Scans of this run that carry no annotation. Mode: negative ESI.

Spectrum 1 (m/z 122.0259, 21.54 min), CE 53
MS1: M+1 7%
mz: [50.0937, 52.7923, 59.3039, 61.9883, 63.2112, 67.7975, 72.8218, 91.5551, 94.0306, 97.5947, 101.5090]
intensity: [30, 33, 38, 100, 31, 34, 37, 40, 70, 35, 37]

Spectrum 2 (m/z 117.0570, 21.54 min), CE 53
mz: [52.9471, 64.8828, 70.0827, 71.0505, 73.0297, 73.9084, 76.9941, 99.0875, 99.9266, 117.0573]
intensity: [51, 47, 46, 94, 70, 45, 50, 57, 100, 61]

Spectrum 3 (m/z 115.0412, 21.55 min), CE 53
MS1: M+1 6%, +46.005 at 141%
mz: [62.3894, 66.9696, 77.9688, 81.2622, 82.7492, 89.4548, 99.0659, 108.3218]
intensity: [98, 75, 84, 100, 92, 90, 96, 96]

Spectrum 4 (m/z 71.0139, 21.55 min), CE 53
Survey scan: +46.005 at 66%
mz: [54.4634, 71.0139]
intensity: [32, 100]

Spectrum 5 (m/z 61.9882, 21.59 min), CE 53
mz: [61.9883]
intensity: [100]

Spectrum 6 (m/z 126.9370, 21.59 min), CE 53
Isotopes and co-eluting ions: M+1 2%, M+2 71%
mz: [51.0364, 59.9008, 75.0897, 82.9466]
intensity: [31, 26, 28, 100]

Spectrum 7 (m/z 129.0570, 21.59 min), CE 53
mz: [63.0417, 82.9413, 84.9436, 125.9309, 129.0572]
intensity: [29, 31, 100, 37, 60]

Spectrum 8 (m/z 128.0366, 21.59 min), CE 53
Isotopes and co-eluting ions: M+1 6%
mz: [68.9427, 91.9750, 99.0474, 128.0368]
intensity: [49, 80, 70, 100]

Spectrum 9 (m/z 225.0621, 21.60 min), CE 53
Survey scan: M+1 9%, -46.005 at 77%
mz: [56.2630, 145.8119, 164.6308, 173.2354]
intensity: [79, 87, 100, 93]

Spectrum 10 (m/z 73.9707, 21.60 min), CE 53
mz: [50.3249, 53.7256, 54.1075, 56.5148, 60.8075]
intensity: [74, 80, 88, 89, 100]

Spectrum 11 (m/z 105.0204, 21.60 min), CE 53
mz: [59.0137, 60.2590, 60.2990, 61.5163, 61.5798, 73.5091, 84.3721, 91.9746, 97.3488]
intensity: [100, 59, 55, 67, 57, 74, 61, 89, 65]

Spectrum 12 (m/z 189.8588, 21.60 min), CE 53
mz: [68.5708, 82.4767, 83.1209, 90.8049, 92.1191, 95.6483, 139.6021, 170.8383, 171.7327]
intensity: [91, 77, 83, 100, 79, 87, 94, 100, 85]

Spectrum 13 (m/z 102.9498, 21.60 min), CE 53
mz: [57.0344, 59.0137, 73.0297]
intensity: [49, 100, 32]

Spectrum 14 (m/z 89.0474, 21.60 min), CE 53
mz: [71.0140, 87.0093]
intensity: [100, 56]

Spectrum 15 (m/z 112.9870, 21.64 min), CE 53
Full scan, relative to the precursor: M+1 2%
mz: [50.3705, 52.1858, 52.9338, 53.9679, 54.5134, 60.6102, 68.9959, 69.6467, 80.6554, 88.4260]
intensity: [5, 5, 5, 7, 6, 5, 100, 6, 6, 7]

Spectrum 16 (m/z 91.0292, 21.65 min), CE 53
mz: [54.9754, 55.0329, 57.9674, 58.9747, 59.8890, 60.9094, 64.9968, 66.9965, 68.0875, 83.9569, 87.9063, 89.0403, 89.0851, 91.0293]
intensity: [25, 28, 29, 25, 26, 26, 29, 24, 33, 26, 25, 25, 27, 100]

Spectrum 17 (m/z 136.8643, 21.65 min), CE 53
mz: [59.9193, 93.0355, 124.9291, 136.8642]
intensity: [18, 73, 23, 100]

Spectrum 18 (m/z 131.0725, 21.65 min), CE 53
mz: [57.9321, 85.0662, 107.9396, 109.8584, 131.0726]
intensity: [34, 100, 48, 44, 68]

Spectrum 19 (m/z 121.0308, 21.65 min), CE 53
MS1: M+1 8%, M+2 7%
mz: [51.5556, 55.0079, 57.7546, 62.8655, 64.5639, 78.5445, 87.0448, 121.0306]
intensity: [14, 15, 14, 13, 15, 15, 15, 100]

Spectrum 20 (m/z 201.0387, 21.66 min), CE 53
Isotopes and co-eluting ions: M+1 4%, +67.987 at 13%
mz: [50.9668, 75.3336, 89.0250]
intensity: [34, 43, 100]

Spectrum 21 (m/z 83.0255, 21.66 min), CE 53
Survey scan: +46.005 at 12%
mz: [54.0684, 54.1422, 71.7473, 76.7720, 81.2482, 83.0255]
intensity: [59, 72, 62, 59, 68, 100]

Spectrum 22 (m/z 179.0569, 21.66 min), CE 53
mz: [51.9019, 52.5766, 57.9754, 67.7861, 80.1242, 91.9733, 94.1652, 96.6575]
intensity: [69, 64, 93, 84, 71, 100, 71, 76]

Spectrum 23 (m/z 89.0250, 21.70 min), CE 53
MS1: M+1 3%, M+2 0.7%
mz: [71.0139, 87.0094, 89.0251]
intensity: [3, 2, 100]

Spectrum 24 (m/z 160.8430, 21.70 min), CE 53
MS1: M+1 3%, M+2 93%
mz: [54.4471, 56.6785, 58.3549, 59.1703, 61.3284, 160.8435]
intensity: [10, 11, 11, 12, 12, 100]

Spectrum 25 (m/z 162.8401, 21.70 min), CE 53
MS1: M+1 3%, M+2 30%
mz: [61.3049, 61.5152, 73.3911, 110.8858, 162.8403]
intensity: [10, 12, 10, 12, 100]

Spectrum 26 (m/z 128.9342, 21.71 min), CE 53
mz: [53.2769, 62.1135, 62.6025, 63.6813, 64.2424, 69.7145, 84.9438, 87.8227]
intensity: [43, 39, 35, 39, 51, 43, 100, 41]

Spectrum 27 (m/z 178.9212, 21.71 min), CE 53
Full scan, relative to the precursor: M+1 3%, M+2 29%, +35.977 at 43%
mz: [57.9755, 66.9637, 78.0909, 112.0491, 122.8960, 158.0554]
intensity: [100, 67, 68, 66, 87, 72]

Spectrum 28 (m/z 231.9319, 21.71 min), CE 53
mz: [71.3030, 72.2146, 103.5761, 105.9554, 111.1923, 121.8084, 170.7847, 216.5900]
intensity: [81, 81, 85, 90, 100, 91, 93, 93]

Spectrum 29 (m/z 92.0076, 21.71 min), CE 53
mz: [64.2640, 69.1422, 69.5999, 79.8942, 80.3881, 87.8744]
intensity: [77, 91, 99, 100, 96, 84]

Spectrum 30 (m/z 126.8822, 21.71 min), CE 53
mz: [72.0233, 76.7363, 81.2476, 81.3702, 82.9465, 95.2128]
intensity: [11, 12, 13, 13, 100, 11]

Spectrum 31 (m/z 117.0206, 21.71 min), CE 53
mz: [65.0373, 73.0299, 99.9268]
intensity: [30, 65, 100]

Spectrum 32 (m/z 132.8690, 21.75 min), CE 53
mz: [58.0644, 67.4001, 93.9896, 120.1719, 132.8691]
intensity: [6, 7, 8, 7, 100]

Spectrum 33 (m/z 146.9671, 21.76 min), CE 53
mz: [51.2601, 59.1138, 61.9883, 87.8706, 87.9259, 95.3084, 123.3382, 125.5569, 127.2303, 142.3469]
intensity: [4, 4, 100, 5, 5, 5, 5, 5, 5, 4]

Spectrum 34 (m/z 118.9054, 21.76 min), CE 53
mz: [50.2130, 51.5260, 57.1194, 57.2872, 58.6723, 58.7264, 60.2849, 65.7450, 78.0758, 93.1559, 93.8433, 97.4100, 97.6698]
intensity: [88, 77, 88, 91, 100, 71, 93, 95, 87, 86, 100, 85, 94]

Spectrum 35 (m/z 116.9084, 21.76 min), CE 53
mz: [71.0505, 73.0296, 99.9269]
intensity: [30, 55, 100]

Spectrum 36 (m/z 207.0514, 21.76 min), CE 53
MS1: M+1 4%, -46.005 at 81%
mz: [53.2789, 66.1865, 69.3808, 74.8167, 75.7994, 81.9602, 83.1571, 85.6259, 94.1964, 94.2374, 128.6801, 132.5011, 161.0469, 177.9501]
intensity: [85, 100, 93, 91, 85, 99, 86, 89, 100, 98, 92, 94, 95, 92]

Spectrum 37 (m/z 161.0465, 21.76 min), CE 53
mz: [53.0631, 59.0138, 76.0872, 109.1327]
intensity: [83, 70, 90, 100]

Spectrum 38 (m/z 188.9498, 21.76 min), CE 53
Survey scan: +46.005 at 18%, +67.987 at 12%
mz: [63.9261, 98.1193, 130.9284, 150.0535, 177.1753]
intensity: [75, 92, 86, 100, 77]

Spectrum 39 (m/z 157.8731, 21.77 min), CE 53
mz: [57.9756, 78.1176, 104.4805, 130.5327, 157.8723]
intensity: [100, 19, 18, 20, 29]

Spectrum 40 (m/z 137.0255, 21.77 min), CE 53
mz: [55.8995, 64.9775, 83.0287, 93.0355]
intensity: [17, 15, 19, 100]

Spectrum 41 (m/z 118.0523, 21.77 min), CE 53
mz: [50.9219, 61.0630, 106.0258]
intensity: [90, 94, 100]

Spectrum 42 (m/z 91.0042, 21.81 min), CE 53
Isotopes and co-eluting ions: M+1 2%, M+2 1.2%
mz: [50.2035, 54.2031, 54.8901, 60.4877, 64.4243, 71.8747]
intensity: [83, 99, 100, 94, 97, 99]

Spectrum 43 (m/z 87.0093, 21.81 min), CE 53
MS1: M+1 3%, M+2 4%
mz: [70.8344, 87.0095]
intensity: [19, 100]

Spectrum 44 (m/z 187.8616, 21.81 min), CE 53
mz: [50.0275, 50.0412, 61.9882, 91.9748, 93.9781, 141.8693]
intensity: [65, 63, 90, 95, 77, 100]

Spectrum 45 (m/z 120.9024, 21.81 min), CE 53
mz: [59.9342, 74.9676, 85.8758]
intensity: [81, 92, 100]

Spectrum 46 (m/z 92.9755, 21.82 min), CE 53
mz: [52.2305, 55.6315, 58.1425, 59.9972, 66.5530, 76.7879, 86.5693]
intensity: [76, 80, 79, 82, 84, 85, 100]

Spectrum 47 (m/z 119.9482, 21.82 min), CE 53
mz: [61.9883, 62.4942]
intensity: [100, 16]

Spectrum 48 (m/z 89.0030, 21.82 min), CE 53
mz: [71.0140, 87.0094]
intensity: [100, 68]

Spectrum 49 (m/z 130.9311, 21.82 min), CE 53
mz: [62.1456, 65.3667, 85.0664, 91.8737, 127.3073]
intensity: [47, 46, 100, 54, 61]

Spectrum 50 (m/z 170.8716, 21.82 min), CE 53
mz: [54.9799, 71.9790, 115.0753, 162.1691]
intensity: [100, 90, 86, 85]

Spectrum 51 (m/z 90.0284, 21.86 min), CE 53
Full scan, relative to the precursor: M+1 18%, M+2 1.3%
mz: [58.2865, 60.1195, 61.3861, 61.6933, 64.6382, 71.6355, 86.1546, 90.0284]
intensity: [5, 5, 5, 6, 5, 5, 6, 100]

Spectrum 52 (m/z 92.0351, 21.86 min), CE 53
mz: [67.2882, 82.4290, 92.0353]
intensity: [5, 6, 100]

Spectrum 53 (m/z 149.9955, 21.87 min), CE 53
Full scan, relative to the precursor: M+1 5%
mz: [50.8114, 50.9002, 54.8363, 93.6187, 98.6222, 106.5972, 108.9278, 135.7787]
intensity: [78, 68, 87, 100, 82, 94, 81, 95]

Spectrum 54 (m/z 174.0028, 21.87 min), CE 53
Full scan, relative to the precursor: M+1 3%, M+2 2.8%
mz: [53.2148, 61.9882, 68.2128, 70.1655, 81.3585, 96.1713, 117.9033, 122.8928]
intensity: [5, 100, 5, 5, 6, 5, 5, 5]

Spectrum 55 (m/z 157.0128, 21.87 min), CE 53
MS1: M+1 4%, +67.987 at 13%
mz: [60.3677, 89.0253, 92.7148, 105.4581, 114.9650, 121.8017]
intensity: [28, 100, 22, 26, 26, 24]

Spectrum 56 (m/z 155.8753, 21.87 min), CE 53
mz: [51.9424, 57.9756, 98.0994, 155.8760]
intensity: [13, 100, 13, 30]

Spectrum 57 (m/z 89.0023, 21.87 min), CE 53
mz: [71.0139, 87.0093]
intensity: [100, 78]

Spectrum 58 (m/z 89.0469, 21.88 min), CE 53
mz: [71.0140, 87.0093]
intensity: [100, 65]

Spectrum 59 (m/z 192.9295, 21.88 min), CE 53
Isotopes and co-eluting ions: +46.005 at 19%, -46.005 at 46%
mz: [69.2313, 84.1829, 84.4624, 84.6143, 85.3538, 91.9744, 185.7871]
intensity: [85, 75, 85, 98, 77, 100, 87]

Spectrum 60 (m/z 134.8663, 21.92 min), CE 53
mz: [56.6110, 56.7611, 61.9873, 72.3025, 89.0253, 104.6894, 134.8669]
intensity: [9, 9, 11, 9, 11, 10, 100]

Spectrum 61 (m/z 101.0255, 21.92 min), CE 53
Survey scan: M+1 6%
mz: [51.7441, 57.7804, 68.1759, 71.9794, 78.3285, 83.2508, 101.0251]
intensity: [63, 58, 72, 63, 68, 71, 100]

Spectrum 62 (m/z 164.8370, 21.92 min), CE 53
mz: [51.8844, 60.4749, 74.0092, 75.4334, 115.7364, 164.8370]
intensity: [53, 61, 64, 64, 71, 100]

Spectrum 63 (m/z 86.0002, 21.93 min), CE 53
mz: [64.2832, 70.6081, 86.0000]
intensity: [34, 39, 100]

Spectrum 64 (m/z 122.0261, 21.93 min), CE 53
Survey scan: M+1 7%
mz: [50.3889, 52.2936, 56.7417, 63.1896, 75.2245, 78.8269, 90.2327, 90.6669, 94.0311, 101.4679, 117.6963, 122.0262]
intensity: [53, 59, 53, 62, 58, 65, 65, 68, 72, 71, 61, 100]

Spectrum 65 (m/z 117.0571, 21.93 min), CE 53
mz: [73.0297, 76.0336, 99.9267]
intensity: [100, 38, 85]

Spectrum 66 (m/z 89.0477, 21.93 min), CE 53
mz: [71.0140, 87.0095]
intensity: [100, 70]

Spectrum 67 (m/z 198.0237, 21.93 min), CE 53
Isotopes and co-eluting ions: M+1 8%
mz: [50.6177, 51.2999, 54.1415, 77.9277, 104.4705, 138.5119, 180.0645, 185.1445, 187.3021]
intensity: [74, 82, 87, 91, 100, 92, 98, 95, 95]

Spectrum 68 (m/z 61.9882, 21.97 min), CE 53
mz: [61.9883]
intensity: [100]

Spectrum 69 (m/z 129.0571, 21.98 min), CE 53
mz: [52.2655, 54.2718, 56.8248, 59.3685, 60.2914, 65.0465, 66.7705, 67.2203, 77.2990, 84.9436, 108.5503, 126.2416]
intensity: [38, 51, 38, 40, 39, 43, 41, 35, 44, 100, 45, 51]

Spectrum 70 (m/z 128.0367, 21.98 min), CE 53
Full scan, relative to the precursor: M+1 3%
mz: [63.9532, 99.0479, 111.9804, 128.0366]
intensity: [32, 38, 33, 100]

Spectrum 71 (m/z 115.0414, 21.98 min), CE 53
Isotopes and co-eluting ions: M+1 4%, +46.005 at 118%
mz: [54.9839, 71.9075, 91.9753, 113.0454]
intensity: [72, 86, 100, 85]

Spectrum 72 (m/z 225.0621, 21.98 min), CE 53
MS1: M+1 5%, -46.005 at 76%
mz: [51.1073, 56.5395, 63.7748, 94.5589, 101.3974, 109.7478, 216.0347]
intensity: [71, 73, 72, 100, 89, 100, 94]

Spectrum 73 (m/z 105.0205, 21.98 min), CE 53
mz: [53.7350, 54.6673]
intensity: [77, 100]

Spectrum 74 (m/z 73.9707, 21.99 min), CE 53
mz: [50.8745, 54.3681, 54.5982]
intensity: [91, 100, 83]

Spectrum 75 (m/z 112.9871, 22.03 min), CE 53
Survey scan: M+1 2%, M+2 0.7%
mz: [50.6751, 52.2480, 55.1984, 59.1849, 68.9958, 74.9455, 98.0403]
intensity: [6, 8, 7, 7, 100, 7, 8]

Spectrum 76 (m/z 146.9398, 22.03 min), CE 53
mz: [61.9883, 87.9264, 89.0250, 102.9501]
intensity: [100, 5, 9, 6]

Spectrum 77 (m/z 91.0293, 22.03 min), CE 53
mz: [51.0811, 75.0916, 85.1183, 91.0295]
intensity: [28, 26, 30, 100]

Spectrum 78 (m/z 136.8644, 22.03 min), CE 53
mz: [93.0354, 115.0589, 136.8642]
intensity: [100, 20, 99]

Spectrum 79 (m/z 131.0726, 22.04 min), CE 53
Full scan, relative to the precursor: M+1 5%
mz: [56.9334, 78.0636, 85.0665, 131.0731]
intensity: [40, 41, 74, 100]

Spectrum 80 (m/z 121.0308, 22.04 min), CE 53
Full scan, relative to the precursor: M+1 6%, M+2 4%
mz: [54.9289, 121.0313]
intensity: [18, 100]

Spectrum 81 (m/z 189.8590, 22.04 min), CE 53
mz: [53.1596, 54.2381, 59.2980, 59.4770, 60.3950, 82.7258, 152.7253, 181.1630]
intensity: [96, 65, 90, 68, 73, 82, 100, 91]

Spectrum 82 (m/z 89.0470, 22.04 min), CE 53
mz: [71.0139, 72.9932, 87.0092]
intensity: [100, 19, 61]

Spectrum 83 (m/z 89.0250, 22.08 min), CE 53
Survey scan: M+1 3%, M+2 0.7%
mz: [71.0138, 87.0092, 89.0250]
intensity: [3, 2, 100]

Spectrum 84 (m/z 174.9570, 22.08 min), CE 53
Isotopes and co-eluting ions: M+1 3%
mz: [90.9721, 118.9673, 126.8405, 146.9622]
intensity: [54, 100, 13, 79]

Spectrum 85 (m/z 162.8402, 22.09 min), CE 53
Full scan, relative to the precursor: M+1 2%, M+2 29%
mz: [50.1532, 128.3726, 162.8405]
intensity: [10, 12, 100]

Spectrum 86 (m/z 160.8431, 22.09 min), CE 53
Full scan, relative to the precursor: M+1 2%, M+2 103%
mz: [62.0538, 73.0293, 160.8432]
intensity: [10, 13, 100]

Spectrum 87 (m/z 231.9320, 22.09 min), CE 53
mz: [55.2873, 59.9774, 61.1784, 61.5029, 61.6108, 67.0851, 78.6271, 83.1873, 150.0666, 159.2757, 174.3277, 213.3295]
intensity: [77, 75, 80, 98, 90, 76, 87, 90, 97, 100, 95, 97]

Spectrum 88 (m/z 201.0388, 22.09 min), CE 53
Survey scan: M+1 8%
mz: [59.3047, 67.4946, 72.5147, 81.4384, 83.5317, 89.0250, 92.9175, 166.8015]
intensity: [19, 19, 18, 20, 17, 100, 18, 23]

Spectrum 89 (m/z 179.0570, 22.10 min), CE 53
mz: [54.1591, 57.9754, 82.4228, 84.6700, 88.3895, 91.9763, 100.4297, 103.5790, 117.6424, 125.3593, 134.5011]
intensity: [76, 92, 88, 73, 100, 87, 84, 72, 90, 75, 75]

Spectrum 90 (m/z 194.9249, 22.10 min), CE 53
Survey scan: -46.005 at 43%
mz: [74.1001, 112.9080, 130.0724, 186.8840]
intensity: [100, 94, 92, 94]

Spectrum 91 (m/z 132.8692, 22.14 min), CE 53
mz: [80.9379, 115.0054, 127.0847, 132.8689]
intensity: [9, 11, 10, 100]

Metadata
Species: Rattus norvegicus
Acquired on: Thermo Q Exactive Orbitrap
Dose: 15 mg/kg/day
Time: 3 weeks treatment
Health: control (group housed)
Material: serum
Treatment: fluoxetine
Sample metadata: group: Control
Dataset: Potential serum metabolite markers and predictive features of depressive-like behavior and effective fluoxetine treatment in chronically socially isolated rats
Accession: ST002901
